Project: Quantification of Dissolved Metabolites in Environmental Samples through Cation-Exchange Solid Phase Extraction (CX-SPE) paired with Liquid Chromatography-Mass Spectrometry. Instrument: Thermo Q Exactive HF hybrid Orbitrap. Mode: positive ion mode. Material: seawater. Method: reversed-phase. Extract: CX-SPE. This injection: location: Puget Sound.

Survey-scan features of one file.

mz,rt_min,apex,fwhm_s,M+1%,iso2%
194.154,6.94,7.8e5,6,12,-
244.191,6.94,9.6e5,3,14,-
192.138,7.01,8.0e5,3,13,-
298.157,7.06,8.7e5,3,26,4
197.100,7.10,9.5e5,3,12,4
196.170,7.18,8.2e6,4,13,1
215.053,7.19,3.0e6,3,12,4
158.154,7.21,1.3e6,4,9,-
187.076,7.29,2.1e6,3,11,-
123.041,7.34,1.2e6,40,-,-
104.031,7.41,7.6e5,167,-,-
194.154,7.42,4.7e5,3,12,-
95.050,7.43,5.1e5,7,-,-
149.023,7.47,6.5e5,3,8,-
123.049,7.47,1.3e6,110,-,-
123.041,7.47,1.1e6,20,-,-
102.034,7.48,2.9e7,182,-,-
122.547,7.48,1.2e7,123,-,-
94.046,7.48,8.5e5,140,-,-
196.170,7.49,4.8e7,3,13,1
208.040,7.49,2.7e6,127,-,-
180.045,7.49,1.5e6,87,-,-
241.228,7.49,6.9e5,3,13,-
164.067,7.49,8.0e5,143,15,-
139.018,7.53,1.1e7,158,4,1
336.196,7.53,6.4e5,3,25,-
177.091,7.54,5.8e5,4,10,-
102.536,7.62,2.6e6,181,-,-
246.243,7.63,5.2e5,20,-,-
198.185,7.63,2.3e6,3,12,-
198.011,7.63,5.7e5,120,-,-
278.027,7.68,5.4e6,7,-,-
209.573,7.68,4.8e5,6,-,-
167.549,7.69,2.0e6,4,-,-
196.048,7.69,3.4e6,6,17,-
262.582,7.70,1.2e6,4,23,-
267.099,7.70,5.5e5,4,28,-
118.065,7.70,8.3e7,4,8,-
158.027,7.70,2.3e7,4,6,4
339.604,7.70,1.1e7,3,32,-
95.050,7.70,9.9e6,4,6,-
659.228,7.70,3.6e6,2,63,-
253.577,7.70,3.3e6,5,23,-
231.116,7.70,2.4e6,4,11,-
511.125,7.70,2.4e6,4,20,8
352.129,7.70,1.9e6,3,47,-
236.072,7.70,1.4e6,4,10,-
427.172,7.70,1.4e6,2,23,11
340.602,7.70,1.3e6,3,38,-
544.699,7.70,1.1e6,2,64,-
275.589,7.70,9.0e5,4,-,-
277.098,7.70,7.9e5,4,16,-
724.207,7.70,7.0e5,2,28,11
714.179,7.70,6.0e5,3,-,-
449.154,7.70,5.7e5,3,31,-
182.027,7.70,5.3e5,3,-,-
353.127,7.70,4.9e5,4,41,-
259.148,7.70,4.6e5,7,-,-
214.090,7.71,4.5e8,4,11,5
446.146,7.71,3.4e7,3,49,-
360.118,7.71,2.4e7,3,34,-
552.687,7.71,2.1e7,2,60,-
141.001,7.71,1.4e7,4,6,4
339.069,7.71,5.0e6,6,-,-
447.144,7.71,4.8e6,3,54,-
282.076,7.71,4.1e6,4,24,-
215.090,7.71,3.2e6,3,-,-
438.157,7.71,3.0e6,3,62,-
361.116,7.71,2.7e6,3,39,-
266.101,7.71,2.4e6,5,-,-
368.104,7.71,2.2e6,3,42,-
380.095,7.71,2.1e6,5,18,7
215.087,7.71,1.5e6,3,-,-
454.132,7.71,1.2e6,3,54,-
542.123,7.71,9.5e5,4,26,-
199.054,7.71,9.3e5,4,-,-
552.152,7.71,7.1e5,3,28,-
362.114,7.71,7.1e5,2,-,-
213.279,7.71,5.3e5,3,-,-
214.905,7.71,4.8e5,3,-,-
197.067,7.71,1.1e6,4,-,-
276.086,7.71,8.7e5,5,23,-
466.659,7.71,6.3e5,3,54,-
380.631,7.71,4.7e5,3,33,-
274.090,7.72,3.3e7,5,26,-
275.088,7.72,3.1e6,5,-,-
294.603,7.72,1.7e6,4,30,-
294.000,7.72,8.1e5,6,-,-
370.067,7.72,8.0e5,7,17,38
233.063,7.72,4.7e5,4,35,-
266.603,7.72,7.1e5,5,-,-
340.072,7.72,7.0e5,6,-,-
208.575,7.73,9.1e6,7,19,-
319.054,7.73,3.8e6,7,14,5
180.073,7.73,2.3e6,7,14,-
167.549,7.73,2.0e6,3,17,-
188.062,7.74,3.3e7,7,17,-
176.554,7.74,1.1e6,7,-,-
190.058,7.74,7.0e5,6,18,-
279.031,7.74,5.6e5,7,-,-
